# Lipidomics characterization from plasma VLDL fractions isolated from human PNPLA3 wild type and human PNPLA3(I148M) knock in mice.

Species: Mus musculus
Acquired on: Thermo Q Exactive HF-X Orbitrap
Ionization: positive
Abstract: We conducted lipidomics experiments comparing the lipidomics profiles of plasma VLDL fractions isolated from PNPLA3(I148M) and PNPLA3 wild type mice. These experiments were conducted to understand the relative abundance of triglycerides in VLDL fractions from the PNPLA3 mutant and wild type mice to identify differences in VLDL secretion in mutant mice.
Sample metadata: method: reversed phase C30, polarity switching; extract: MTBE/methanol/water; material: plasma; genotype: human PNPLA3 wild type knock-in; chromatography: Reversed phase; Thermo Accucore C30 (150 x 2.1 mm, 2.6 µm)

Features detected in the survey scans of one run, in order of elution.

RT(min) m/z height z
25.04 505.5098 2.2e5 -
25.04 214.1802 1.8e5 -
25.06 466.3762 1.4e5 -
25.06 257.0704 1.2e5 -
25.07 338.2175 1.8e5 -
25.07 830.7104 1.7e5 -
25.07 222.1714 1.5e5 -
25.07 381.3403 1.5e5 -
25.07 242.1248 1.4e5 -
25.09 365.1359 3.2e5 -
25.09 369.2978 3.1e5 -
25.09 343.2457 2.3e5 -
25.09 294.1552 2.0e5 -
25.09 469.3934 2.0e5 -
25.09 335.9782 1.6e5 -
25.10 761.6708 3.0e5 -
25.10 232.1655 2.1e5 -
25.10 225.2074 1.7e5 -
25.10 444.1865 1.5e5 -
25.10 327.3006 1.4e5 -
25.10 743.6777 1.4e5 -
25.10 241.1547 1.4e5 -
25.10 969.8905 1.3e5 -
25.12 231.1202 2.4e5 -
25.12 669.6285 2.0e5 -
25.12 706.5942 1.9e5 -
25.12 547.2889 1.7e5 -
25.12 801.4951 1.6e5 -
25.12 600.4689 1.4e5 -
25.12 250.1296 1.3e5 -
25.13 419.3153 1.7e5 -
25.13 791.6899 1.4e5 -
25.13 230.1752 1.4e5 -
25.14 272.1856 1.9e5 -
25.14 332.1489 1.5e5 -
25.16 658.5107 2.2e5 -
25.16 549.5380 1.7e5 -
25.16 323.2188 1.3e5 -
25.16 288.1301 1.3e5 -
25.17 409.1983 2.2e5 -
25.17 311.2557 2.1e5 -
25.17 229.1049 1.9e5 -
25.19 283.0802 3.1e5 -
25.19 293.2698 2.7e5 -
25.19 245.1360 1.5e5 -
25.19 769.6925 1.5e5 -
25.19 1126.1223 1.3e5 -
25.20 356.2853 2.8e5 -
25.20 735.6382 1.8e5 -
25.20 740.7015 1.4e5 -
25.20 211.1440 1.3e5 -
25.22 304.1212 2.3e5 -
25.22 1071.0621 2.1e5 -
25.22 266.1475 1.9e5 -
25.22 993.0685 1.8e5 -
25.22 686.4396 1.7e5 -
25.22 691.6119 1.4e5 -
25.23 563.5340 1.4e5 -
25.23 407.3346 1.4e5 -
25.25 680.5789 4.6e5 -
25.25 990.8660 2.2e5 -
25.25 542.4268 2.1e5 -
25.25 757.6935 1.8e5 -
25.25 668.6182 1.8e5 -
25.25 420.3320 1.6e5 -
25.26 770.6894 3.7e5 -
25.26 240.1706 2.5e5 -
25.26 276.1192 2.4e5 -
25.26 787.6873 2.4e5 -
25.26 243.1704 1.5e5 -
25.28 425.2872 2.4e5 -
25.28 248.1120 2.3e5 -
25.28 257.1361 2.0e5 -
25.29 320.1464 2.1e5 -
25.30 457.2773 2.9e5 -
25.30 248.0454 2.8e5 -
25.30 429.3189 2.6e5 -
25.32 297.1221 4.5e5 -
25.32 224.1758 4.3e5 -
25.32 244.1405 4.1e5 -
25.32 243.1453 4.1e5 -
25.32 263.1250 3.9e5 -
25.32 309.2281 3.8e5 -
25.32 385.2927 3.6e5 -
25.32 207.1493 3.5e5 -
25.32 281.1595 3.4e5 -
25.32 276.1568 3.2e5 -
25.32 282.1175 2.8e5 -
25.32 257.1144 2.6e5 -
25.32 263.2230 2.2e5 -
25.32 251.1252 2.0e5 -
25.32 296.2077 1.5e5 -
25.33 255.0751 4.5e5 -
25.33 214.1299 4.5e5 -
25.33 258.1562 3.9e5 -
25.33 240.1080 3.8e5 -
25.33 330.1881 3.0e5 -
25.33 241.0696 2.9e5 -
25.33 343.2242 2.9e5 -
25.33 316.1727 2.6e5 -
25.33 413.3240 2.5e5 -
25.33 210.1432 2.3e5 -
25.33 341.1570 2.3e5 -
25.33 309.2648 2.0e5 -
25.33 257.0705 1.9e5 -
25.35 295.2131 4.0e5 -
25.35 219.1606 3.8e5 -
25.35 295.9565 3.6e5 -
25.35 267.1442 3.4e5 -
25.35 249.2074 3.2e5 -
25.35 297.1922 3.1e5 -
25.35 232.1548 3.0e5 -
25.35 249.1337 2.8e5 -
25.35 363.2502 2.6e5 -
25.35 387.2105 2.6e5 -
25.35 297.2285 2.4e5 -
25.35 243.0914 2.3e5 -
25.35 247.0780 2.3e5 -
25.35 279.1439 2.3e5 -
25.35 271.1764 2.3e5 -
25.35 256.1404 2.3e5 -
25.35 285.1921 2.2e5 -
25.35 311.2078 2.2e5 -
25.35 307.2128 2.2e5 -
25.35 204.1242 2.0e5 -
25.35 242.1247 1.8e5 -
25.36 277.1405 4.6e5 -
25.36 279.1564 4.5e5 -
25.36 235.1188 4.5e5 -
25.36 272.9444 4.3e5 -
25.36 293.1975 4.1e5 -
25.36 291.1559 3.9e5 -
25.36 381.2245 3.7e5 -
25.36 357.1882 3.7e5 -
25.36 266.1237 3.5e5 -
25.36 399.2102 3.5e5 -
25.36 255.1451 3.4e5 -
25.36 296.1332 3.4e5 -
25.36 324.1777 3.3e5 -
25.36 276.1455 3.1e5 -
25.36 210.1603 3.0e5 -
25.36 336.1775 3.0e5 -
25.36 347.2188 2.8e5 -
25.36 277.2022 2.8e5 -
25.36 291.1811 2.6e5 -
25.36 372.1992 2.5e5 -
25.36 282.1924 2.5e5 -
25.36 392.9939 2.4e5 -
25.36 220.1193 2.4e5 -
25.36 247.1917 2.4e5 -
25.36 303.1927 2.3e5 -
25.36 212.1758 2.3e5 -
25.36 238.1297 2.3e5 -
25.36 224.7812 2.2e5 -
25.36 280.1392 2.2e5 -
25.36 294.1923 2.1e5 -
25.36 498.9016 2.0e5 -
25.36 272.1352 1.9e5 -
25.36 222.1715 1.9e5 -
25.36 264.1452 1.8e5 -
25.38 248.1507 4.7e5 -
25.38 307.1501 4.6e5 -
25.38 439.2043 4.6e5 -
25.38 303.1564 4.6e5 -
25.38 395.2152 4.5e5 -
25.38 441.2203 4.5e5 -
25.38 443.2364 4.4e5 -
25.38 278.1976 4.3e5 -
25.38 274.1509 4.2e5 -
25.38 280.1765 4.2e5 -
25.38 382.1829 4.1e5 -
25.38 295.1511 4.0e5 -
25.38 210.1350 4.0e5 -
25.38 267.1565 3.8e5 -
25.38 261.1710 3.8e5 -
25.38 354.1876 3.7e5 -
25.38 247.1555 3.7e5 -
25.38 319.1876 3.6e5 -
25.38 250.1662 3.5e5 -
25.38 329.1568 3.5e5 -
25.38 338.1933 3.5e5 -
25.38 277.1659 3.5e5 -
25.38 266.1974 3.4e5 -
25.38 411.2102 3.4e5 -
25.38 437.2250 3.4e5 -
25.38 213.2073 3.3e5 -
25.38 335.1824 3.2e5 -
25.38 317.1936 3.2e5 -
25.38 233.1760 2.9e5 -
25.38 356.9093 2.9e5 -
25.38 401.2260 2.8e5 -
25.38 396.1989 2.8e5 -
25.38 359.2916 2.8e5 -
25.38 212.1145 2.8e5 -
25.38 262.1294 2.6e5 -
25.38 363.2135 2.6e5 -
25.38 296.1714 2.6e5 -
25.38 379.2084 2.5e5 -
25.38 383.2154 2.5e5 -
25.38 283.1512 2.5e5 -
